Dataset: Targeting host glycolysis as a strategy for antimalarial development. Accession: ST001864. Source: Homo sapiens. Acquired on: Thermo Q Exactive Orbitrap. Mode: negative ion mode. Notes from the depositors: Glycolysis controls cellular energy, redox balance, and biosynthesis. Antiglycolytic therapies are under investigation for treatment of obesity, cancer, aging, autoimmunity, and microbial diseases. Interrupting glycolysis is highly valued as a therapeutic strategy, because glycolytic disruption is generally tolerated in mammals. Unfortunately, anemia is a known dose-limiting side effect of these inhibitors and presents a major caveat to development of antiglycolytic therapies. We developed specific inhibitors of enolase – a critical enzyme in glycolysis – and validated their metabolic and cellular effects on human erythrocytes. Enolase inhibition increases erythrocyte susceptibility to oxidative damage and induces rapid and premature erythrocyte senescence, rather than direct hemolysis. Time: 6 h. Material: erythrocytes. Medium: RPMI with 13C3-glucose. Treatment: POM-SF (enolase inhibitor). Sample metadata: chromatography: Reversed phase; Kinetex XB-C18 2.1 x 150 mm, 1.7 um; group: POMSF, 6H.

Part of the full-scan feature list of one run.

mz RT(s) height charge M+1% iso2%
83.023 130 9.1e5 - - -
60.016 130 3.4e4 - - -
96.968 131 4.6e5 - - -
165.058 131 1.0e4 - - -
68.012 132 1.3e6 - - -
60.015 132 1.2e6 - - -
75.007 132 7.0e5 - - -
137.053 132 9.0e3 - - -
161.063 133 9.7e3 - - -
237.973 133 1.2e4 - - -
85.003 139 7.6e5 - - -
74.023 139 2.3e5 - - -
91.028 139 9.2e4 - - -
184.984 139 1.3e4 - - -
196.894 139 8.7e3 - - -
60.015 140 1.2e6 - - -
108.027 140 9.8e3 - - -
124.998 141 8.5e3 - - -
75.007 142 7.2e5 - - -
136.050 142 8.6e4 - - -
61.019 142 1.6e4 - - -
68.013 144 1.1e6 - - -
60.015 145 1.3e6 - - -
269.248 145 8.9e3 - - -
75.007 146 7.2e5 - - -
91.028 146 9.2e4 - - -
60.015 149 1.3e6 - - -
83.023 149 1.1e6 - - -
91.028 149 9.5e4 - - -
147.044 149 3.1e4 - - -
214.071 149 1.2e4 - - -
112.984 150 5.9e5 - - -
83.023 150 1.1e6 - - -
85.003 150 7.9e5 - - -
164.070 150 7.5e5 1 10 -
136.050 150 9.2e4 - - -
180.065 150 2.5e4 - - -
246.074 150 1.7e4 - - -
196.060 150 1.2e4 - - -
239.103 150 9.1e3 - - -
60.018 151 2.3e4 - - -
167.056 151 8.3e3 - - -
85.003 154 7.6e5 - - -
74.023 154 2.4e5 - - -
60.018 154 2.6e4 - - -
119.008 154 9.5e3 - - -
60.015 155 1.3e6 - - -
68.013 155 1.2e6 - - -
85.003 156 7.8e5 - - -
75.007 156 7.4e5 - - -
72.991 156 4.4e5 - - -
74.023 156 2.2e5 - - -
91.028 156 9.8e4 - - -
136.050 156 8.8e4 1 10 -
152.045 156 5.6e4 - - -
83.023 157 1.2e6 - - -
86.000 158 8.3e3 - - -
60.015 160 1.5e6 - - -
68.012 160 1.4e6 - - -
83.023 161 1.1e6 - - -
98.023 161 6.8e5 - - -
60.016 165 1.2e6 - - -
338.060 166 8.3e3 - - -
85.003 167 7.8e5 - - -
200.103 167 1.0e4 - - -
136.050 168 8.8e4 - - -
134.895 168 1.3e4 - - -
215.041 168 9.1e3 - - -
72.991 171 4.0e5 - - -
60.018 171 2.2e4 - - -
68.012 172 1.2e6 - - -
83.023 172 9.7e5 - - -
74.023 172 2.2e5 - - -
85.003 173 7.3e5 - - -
98.023 173 6.3e5 - - -
60.018 175 2.3e4 - - -
61.019 175 1.6e4 - - -
68.013 179 1.3e6 - - -
60.016 179 1.2e6 - - -
83.023 179 1.1e6 - - -
96.968 179 2.7e5 - - -
